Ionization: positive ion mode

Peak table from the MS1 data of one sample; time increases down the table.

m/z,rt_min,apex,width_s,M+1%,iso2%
239.969,4.24,7.4e3,6,-,-
382.155,4.24,2.4e4,2,-,-
404.136,4.25,5.0e3,2,-,-
513.297,4.26,4.2e3,2,-,-
272.936,4.26,7.1e3,3,-,-
292.073,4.27,4.3e3,4,-,-
112.978,4.27,1.3e4,229,-,-
439.163,4.27,6.4e3,3,-,-
479.142,4.28,3.1e4,3,17,102
470.137,4.28,7.2e3,2,-,-
472.134,4.28,5.6e3,2,-,-
88.022,4.28,4.0e3,2,-,-
202.216,4.29,1.3e4,2,-,-
290.074,4.29,8.6e3,4,-,-
279.092,4.30,8.4e3,93,-,-
423.235,4.30,7.4e3,12,-,-
929.308,4.30,5.1e3,4,-,-
185.103,4.31,1.6e4,2,19,-
277.216,4.31,1.6e4,3,17,-
295.225,4.31,1.4e4,3,19,-
194.107,4.31,1.2e4,2,24,-
176.096,4.31,7.9e3,3,-,-
387.205,4.31,7.0e3,3,-,-
786.338,4.31,4.0e3,4,-,-
262.236,4.35,1.2e4,2,-,-
272.933,4.35,6.9e3,4,-,-
221.160,4.35,4.7e3,3,-,-
430.298,4.38,2.4e4,2,26,-
252.636,4.38,1.6e4,3,28,-
504.261,4.38,1.1e4,2,27,-
488.294,4.38,8.7e3,2,29,-
504.266,4.39,1.0e4,3,30,-
245.138,4.39,4.2e3,3,-,-
425.250,4.40,8.3e3,3,-,-
246.151,4.41,1.0e4,4,-,-
216.101,4.41,5.2e3,2,-,-
210.185,4.43,4.3e3,3,-,-
272.933,4.45,7.7e3,5,-,-
384.394,4.46,4.9e3,4,-,-
465.452,4.51,1.1e4,2,29,-
